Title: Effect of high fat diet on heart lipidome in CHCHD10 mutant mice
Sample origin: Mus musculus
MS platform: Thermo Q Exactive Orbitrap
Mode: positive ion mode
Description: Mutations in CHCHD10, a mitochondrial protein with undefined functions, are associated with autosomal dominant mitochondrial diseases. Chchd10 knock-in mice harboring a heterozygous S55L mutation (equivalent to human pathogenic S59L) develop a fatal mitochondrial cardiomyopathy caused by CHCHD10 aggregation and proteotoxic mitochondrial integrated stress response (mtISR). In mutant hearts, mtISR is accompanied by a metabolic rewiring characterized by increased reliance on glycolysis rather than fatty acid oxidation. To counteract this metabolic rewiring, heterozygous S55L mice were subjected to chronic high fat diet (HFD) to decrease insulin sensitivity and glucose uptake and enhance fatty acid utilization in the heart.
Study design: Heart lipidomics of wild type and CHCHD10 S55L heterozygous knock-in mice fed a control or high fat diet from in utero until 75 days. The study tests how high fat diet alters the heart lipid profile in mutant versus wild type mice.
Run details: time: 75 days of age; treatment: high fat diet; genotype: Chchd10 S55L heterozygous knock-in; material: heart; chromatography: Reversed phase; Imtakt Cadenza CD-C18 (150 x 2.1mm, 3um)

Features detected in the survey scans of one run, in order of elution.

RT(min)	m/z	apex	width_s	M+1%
17.79	954.6068	9.5e5	6	-
17.83	764.5547	1.5e6	6	41
17.83	780.6325	1.3e6	8	-
17.84	724.5279	7.9e5	10	-
17.84	848.5553	7.0e5	6	-
17.84	592.5377	6.1e5	9	-
17.86	832.5864	3.0e6	8	79
17.86	817.5935	1.5e6	7	-
17.90	915.5988	3.3e6	10	65
17.90	989.7065	1.2e6	16	-
17.92	835.4494	2.0e6	9	-
17.92	735.5701	1.7e6	7	-
17.92	591.5333	1.6e6	8	-
17.94	845.5887	1.6e6	13	124
17.96	625.5193	1.6e6	8	-
17.98	889.5802	4.1e6	11	52
17.98	800.5560	2.2e6	10	-
18.00	873.5569	4.3e6	18	40
18.00	788.5154	1.4e6	14	-
18.00	577.5188	1.2e6	13	-
18.04	787.5926	9.8e5	8	-
18.06	733.5468	4.5e6	9	-
18.06	570.5475	2.9e6	9	48
18.06	780.5911	2.0e6	10	41
18.06	770.5105	1.1e6	10	-
18.06	892.6553	9.7e5	7	-
18.06	911.5665	6.6e5	8	-
18.07	819.6081	3.0e6	15	-
18.07	692.5233	1.7e6	10	-
18.07	796.5272	1.1e6	6	-
18.07	797.5849	9.0e5	7	-
18.07	912.6441	7.8e5	7	-
18.07	765.5263	6.6e5	12	-
18.07	703.5760	5.8e5	8	-
18.09	741.5253	7.5e5	6	-
18.11	814.5326	1.5e6	5	66
18.11	807.5714	9.8e5	15	-
18.11	388.3416	6.3e5	13	-
18.11	628.5381	6.1e5	8	-
18.11	717.5903	5.1e5	10	-
18.13	825.6464	1.2e6	5	-
18.13	547.3992	5.4e5	8	-
18.15	762.5387	2.3e6	10	73
18.15	762.4836	1.7e6	7	-
18.15	531.4072	1.6e6	16	-
18.15	848.6115	7.6e5	9	-
18.15	755.6199	6.9e5	8	-
18.17	862.6311	3.5e6	12	55
18.17	806.6044	2.7e6	10	58
18.17	583.5081	2.5e6	9	47
18.17	862.5562	1.6e6	9	-
18.17	744.5473	1.3e6	8	-
18.17	484.2820	1.0e6	7	-
18.17	364.2606	3.2e5	5	-
18.19	502.2923	1.1e6	6	-
18.19	361.2733	8.2e5	7	-
18.21	780.5527	2.5e6	8	43
18.21	758.6241	8.0e5	6	-
18.21	788.4951	7.8e5	6	-
18.23	864.5707	9.7e5	7	-
18.23	818.5677	7.5e5	9	-
18.25	609.5228	2.0e6	7	-
18.25	824.6093	1.1e6	10	-
18.27	798.5412	4.4e6	9	44
18.27	753.5870	3.7e6	11	50
18.27	865.5778	2.5e6	15	43
18.27	553.5291	1.4e6	9	-
18.27	800.6045	1.2e6	10	-
18.29	882.6058	2.9e6	9	-
18.29	780.5888	2.2e6	11	-
18.30	512.5303	4.8e6	10	-
18.30	495.5264	2.0e6	11	-
18.32	530.5410	2.8e6	8	-
18.32	821.6238	2.5e6	8	-
18.34	821.5863	1.7e6	8	-
18.40	820.5815	1.1e6	19	-
18.42	848.5560	3.8e6	14	70
18.42	815.6161	3.1e6	21	-
18.46	806.5677	2.4e6	6	-
18.48	631.5651	2.7e6	7	-
18.48	785.5870	2.3e6	8	-
18.48	908.6221	2.2e6	5	-
18.50	862.6315	3.0e6	10	49
18.50	369.3517	2.3e6	6	-
18.51	770.6046	4.7e6	9	-
18.51	893.6720	4.2e6	8	-
18.53	830.5078	3.0e6	7	-
18.55	531.4078	1.6e6	10	-
18.57	606.5532	3.1e6	11	-
18.61	787.7220	3.5e6	14	-
18.61	579.5360	1.9e6	6	-
18.63	749.5878	2.3e6	13	-
18.65	738.5409	2.1e6	11	-
18.69	816.5735	2.0e6	13	-
18.71	797.5901	2.9e6	9	99
18.74	1190.8860	4.0e6	7	-
18.76	728.5557	2.4e6	10	45
18.76	798.5954	2.3e6	8	-
18.78	692.5206	2.7e6	9	71
18.78	772.5237	2.5e6	7	-
18.80	832.5820	3.0e6	9	66
18.82	577.5194	1.7e6	11	-
18.82	631.5659	1.4e6	6	58
18.82	578.5221	1.1e6	8	-
18.82	725.5291	9.0e5	21	-
18.84	682.5386	3.5e6	9	43
18.84	753.6141	7.7e5	7	-
18.84	756.5494	6.9e5	6	-
18.88	855.6570	2.8e6	9	68
18.88	768.6675	2.5e6	13	-
18.88	784.6638	9.7e5	8	-
18.92	806.5101	3.3e6	16	54
18.92	341.3049	1.1e6	7	-
18.92	632.5232	6.0e5	10	-
18.94	653.5490	2.4e6	10	-
18.95	1048.8228	1.6e6	10	71
18.95	820.5807	7.1e5	13	-
18.97	812.5512	4.9e6	13	-
18.97	764.5596	2.9e6	11	69
18.97	871.6806	1.7e6	9	-
18.97	721.5837	1.2e6	8	-
19.01	772.5849	3.9e6	10	63
19.01	858.5965	2.7e6	14	68
19.03	728.6015	2.2e6	8	47
19.03	816.5489	1.8e6	7	-
19.03	778.6489	1.3e6	14	-
19.03	874.5714	7.3e5	5	-
19.05	766.5714	2.5e6	9	47
19.05	669.3330	9.4e5	11	-
19.07	850.5719	2.3e6	10	78
19.07	832.5828	2.2e6	9	46
19.07	767.6035	1.2e6	5	-
19.09	744.6601	1.2e6	13	-
19.09	786.5022	9.2e5	10	-
19.13	850.6292	4.3e6	10	49
19.13	790.5616	1.9e6	12	-
19.15	797.6535	4.5e6	10	49
19.15	829.6777	4.2e6	11	52
19.15	845.6744	3.6e6	9	49
19.15	782.5113	2.9e6	14	50
19.15	560.5017	6.9e5	6	-
19.15	754.6177	6.9e5	13	-
19.15	708.5554	3.4e5	6	-
19.17	502.4981	3.8e5	8	-
19.18	777.5016	2.2e6	8	-
19.18	831.6541	1.3e6	8	78
19.18	551.6307	2.4e5	22	-
19.20	755.5664	2.7e6	10	-
19.20	385.2732	1.7e6	9	-
19.20	508.2818	1.4e6	12	-
19.20	878.6826	1.3e6	10	-
19.20	792.5862	1.2e6	29	-
19.20	791.5639	9.0e5	8	-
19.20	742.5387	5.3e5	6	-
19.20	662.9476	3.5e5	21	-
19.22	635.5389	4.2e6	9	46
19.22	582.5085	3.5e6	10	37
19.22	611.5403	1.2e6	6	-
19.22	392.2919	1.0e6	6	-
19.22	547.4720	8.2e5	8	-
19.22	639.6396	7.6e5	3	-
19.22	868.6030	7.5e5	12	-
19.22	522.5971	6.3e5	9	-
19.22	853.6793	6.2e5	7	-
19.24	658.5395	4.9e6	9	49
19.24	1004.7948	2.5e6	10	85
19.24	526.2928	1.2e6	9	-
19.24	714.5431	1.1e6	9	-
19.24	863.6646	8.1e5	5	-
19.24	842.5877	7.3e5	15	-
19.26	814.5127	3.4e6	12	51
19.26	877.6765	2.6e6	9	-
19.26	777.6211	1.2e6	6	-
19.26	775.6315	5.8e5	9	-
19.26	540.5257	4.7e5	13	-
19.28	888.6467	1.5e6	10	64
19.28	768.5832	1.4e6	9	52
19.30	774.5440	2.9e6	13	49
19.30	684.5553	2.8e6	9	47
19.30	632.5259	4.5e5	15	-
19.30	536.1646	4.2e5	9	-
19.32	832.5828	1.5e6	21	63
19.34	820.5837	2.7e6	12	52
19.34	822.5967	2.4e6	9	39
19.34	824.5560	7.5e5	20	75
19.34	820.5233	5.4e5	7	-
19.34	849.6550	4.1e5	6	-
19.36	876.5865	3.1e6	9	56
19.36	790.5306	1.9e6	15	62
19.36	586.5181	1.4e6	10	56
19.36	608.5713	2.2e5	12	-
19.38	337.2732	1.8e6	17	27
19.38	550.6278	1.0e6	18	-
19.38	808.6211	8.6e5	15	55
19.38	791.5651	4.6e5	10	-
19.38	806.5091	4.5e5	9	-
19.38	602.4915	2.5e5	10	-
19.38	536.6125	2.5e5	10	-
19.40	896.6887	1.3e6	12	45
19.40	804.6260	1.2e6	10	48
19.40	573.4877	8.1e5	14	-
19.40	890.6602	6.3e5	16	-
19.40	882.6718	6.0e5	9	-
19.40	690.5781	5.6e5	7	-
19.42	653.5496	4.3e6	9	43
19.42	764.5597	1.4e6	6	-
19.42	795.6485	1.1e6	8	-
19.42	848.6500	7.1e5	13	-
19.42	881.6747	6.3e5	9	-
19.42	591.4979	5.8e5	7	-
19.42	1146.3265	5.7e5	7	-
19.43	832.5231	3.1e6	10	55
19.43	795.4948	1.1e6	7	-
19.43	767.6152	8.5e5	10	-
19.43	793.6299	4.3e5	8	-
19.43	614.4825	4.1e5	9	-
19.43	1149.3212	3.7e5	6	-
19.43	338.3413	3.2e5	22	-
19.45	608.5245	4.6e6	15	45
19.45	781.5894	3.7e6	10	23
19.45	629.5500	1.5e6	10	47
19.45	895.6907	1.3e6	9	-
19.45	532.4113	1.1e6	23	-
19.45	794.4691	6.8e5	9	-
19.45	850.5723	6.4e5	12	-
19.45	613.5555	3.4e5	7	-
19.47	524.5764	1.5e6	9	43
19.47	388.3416	7.3e5	27	-
19.47	613.4809	5.0e5	10	-
19.47	629.4535	3.9e5	6	-
19.49	808.5248	8.2e5	6	49
19.49	720.5526	5.3e5	12	-
19.49	871.6858	3.2e5	6	-
19.49	742.6112	2.8e5	5	-
19.51	391.2838	7.7e5	16	-
19.51	686.5573	6.8e5	5	-
19.51	716.5951	5.1e5	8	-
19.51	844.6521	3.3e5	15	-
19.53	732.5527	2.6e6	12	54
19.53	531.4075	2.5e6	38	-
19.53	639.4957	2.3e6	6	44
19.53	655.4692	1.4e6	5	51
19.53	848.2713	1.1e6	6	74
19.55	617.5128	3.1e6	8	49
19.55	676.5260	2.4e6	10	51
19.55	685.4363	1.8e6	8	53
19.55	721.5051	1.1e6	6	-
19.55	701.4072	1.1e6	6	-
19.55	1190.7584	5.6e5	6	-
19.57	599.5033	4.8e6	12	38
19.57	960.7687	2.8e6	8	74
19.57	850.6285	2.6e6	7	69
19.57	722.5284	2.1e6	7	-
19.57	707.4892	2.1e6	6	-
19.57	790.5115	1.3e6	5	-
19.57	484.2821	8.4e5	9	-
19.57	361.2734	7.3e5	8	-
19.59	853.6794	1.5e6	7	54
19.59	502.2918	1.3e6	10	-
19.61	826.6277	3.6e6	12	50
19.61	611.5403	2.6e6	10	49
19.61	1169.7365	2.4e6	12	72
19.61	392.2915	4.5e5	8	-
19.65	473.3983	3.8e6	13	35
19.65	827.5737	3.7e6	22	44
19.65	1193.4126	1.3e6	8	-
19.67	490.4252	2.8e6	14	34
19.70	605.5502	8.5e5	8	-
19.72	788.7345	4.5e6	13	-
19.72	799.6045	3.0e6	8	89
19.72	889.7323	1.2e6	9	-
19.72	845.6078	1.2e6	13	-
19.72	1194.4150	6.7e5	8	-
19.74	814.6734	3.7e6	6	-
19.74	1193.9164	1.7e6	9	-
19.76	705.5614	1.8e6	9	-
19.76	720.5868	1.1e6	9	-
19.78	844.6055	2.2e6	12	-
19.78	943.7184	8.4e5	13	-
19.80	758.5679	4.7e6	10	50
19.80	655.5648	1.6e6	9	61
19.80	890.6612	1.2e6	10	-
19.80	846.6668	1.1e6	9	-
19.82	820.5816	3.7e6	9	47
19.84	815.7137	1.5e6	9	-
19.84	767.5785	1.1e6	13	-
19.84	734.6039	1.1e6	8	41
19.84	791.5814	7.5e5	9	-
19.86	818.5629	4.7e6	10	58
19.86	641.5139	9.6e5	8	46
19.86	837.6813	6.5e5	16	-
19.86	736.5437	5.1e5	30	-
19.86	718.5719	4.1e5	5	-
19.88	798.6350	3.0e6	9	48
19.88	802.5701	1.9e6	17	-
19.88	587.5383	8.2e5	9	-
19.88	670.1874	6.4e5	8	-
19.88	735.5723	6.1e5	26	-
19.88	745.5924	5.0e5	17	-
19.88	850.6264	4.8e5	8	-
19.90	750.5376	4.6e6	9	46
19.90	916.7440	2.8e6	9	65
19.90	785.5907	9.6e5	25	-
19.90	816.5552	6.8e5	9	-
19.90	868.6056	6.6e5	10	-
19.90	834.5388	5.7e5	9	74
19.90	770.6050	5.4e5	6	-
19.90	560.4705	4.3e5	7	-
19.90	829.6784	3.8e5	5	-
19.91	833.6499	4.8e6	17	60
19.91	852.5858	2.6e6	13	70
19.91	663.4947	2.4e6	9	47
19.91	610.6243	2.1e6	10	40
19.91	823.6048	2.0e6	19	-
19.91	582.5938	1.8e6	8	35
19.91	1074.0632	1.6e6	6	54
19.91	575.4902	1.3e6	8	41
19.91	534.5243	1.3e6	9	39
19.91	552.5349	1.0e6	7	52
19.91	596.6095	9.8e5	10	36
19.91	313.2732	7.8e5	9	-
19.91	388.3417	7.7e5	194	-
19.91	1097.0468	5.9e5	5	-
19.91	878.5843	5.6e5	15	-
19.91	870.6157	4.5e5	8	-
19.91	873.6884	4.3e5	5	-
19.91	821.6225	3.6e5	8	-
19.91	732.6094	3.4e5	16	-
19.91	858.6704	2.0e5	10	-
19.93	559.5167	3.9e6	9	43
19.93	846.6338	1.3e6	9	63
19.93	679.4694	1.2e6	9	-
19.93	581.5721	1.2e6	9	30
19.93	595.5879	1.1e6	8	27
19.93	282.2790	8.3e5	8	-
19.93	849.6245	7.4e5	8	-
19.93	553.3686	4.3e5	8	-
19.93	795.6097	3.6e5	19	-
19.93	596.5244	3.4e5	9	-
19.93	811.0970	3.2e5	8	-
19.93	832.6536	2.8e5	17	-
19.93	627.5350	2.7e5	6	-
19.93	778.6244	2.6e5	5	-
19.95	852.6461	2.0e6	10	56
19.95	689.5104	1.8e6	9	48
19.95	584.5609	1.0e6	12	-
19.95	921.5905	9.4e5	10	-
19.95	801.6179	6.9e5	24	-
19.95	860.6138	5.2e5	21	70
19.95	772.5236	4.9e5	7	43
19.95	892.6085	3.9e5	8	-
19.95	858.5992	3.0e5	15	-
19.95	757.6198	2.8e5	13	-
19.97	804.5887	2.5e6	9	55
19.97	705.4860	9.9e5	8	41
19.97	766.5359	8.4e5	15	-
19.97	775.5456	7.0e5	16	-
19.97	866.5864	3.8e5	10	-
19.97	606.5420	3.8e5	5	59
19.97	737.5902	2.7e5	7	-
19.97	724.5637	2.6e5	8	-
19.97	974.7496	2.3e5	6	-
19.97	686.4388	2.2e5	6	-
19.97	1187.7527	2.2e5	11	-
19.97	440.4458	2.0e5	7	-
19.99	808.5822	2.6e6	19	48
19.99	895.5744	1.7e6	10	45
19.99	832.5836	6.5e5	23	59
19.99	827.6171	5.1e5	11	-
19.99	849.5975	4.3e5	5	-
19.99	574.5167	3.1e5	7	-
19.99	911.5478	2.7e5	8	-
19.99	847.6722	2.6e5	7	-
19.99	848.5560	1.8e5	15	-
20.01	844.6439	2.1e6	13	70
20.01	798.5389	1.1e6	19	54
20.01	792.5895	4.2e5	19	-
20.01	818.5934	4.1e5	7	-
20.01	1177.7794	4.0e5	8	73
20.01	1050.8363	3.6e5	7	73
20.01	622.5401	3.6e5	9	-
20.01	722.5287	2.2e5	11	-
20.01	512.4147	2.0e5	6	-
20.03	822.5389	8.2e5	7	64
20.03	578.5508	5.6e5	11	37
20.03	704.5946	4.2e5	11	68
20.03	540.5340	3.7e5	8	-
20.03	600.5326	3.2e5	5	-
20.03	730.6097	2.9e5	16	-
20.03	807.5717	2.9e5	21	-
20.03	819.6444	2.4e5	9	-
20.03	715.5271	2.3e5	8	-
20.03	879.6960	2.1e5	5	-
20.03	893.5627	2.1e5	6	-
20.03	737.5459	2.0e5	7	-
20.03	719.5416	1.8e5	7	-
20.05	874.6673	3.0e6	9	61
20.05	731.5767	1.9e6	9	30
20.05	742.5363	1.2e6	8	39
20.05	1155.8005	9.3e5	9	94
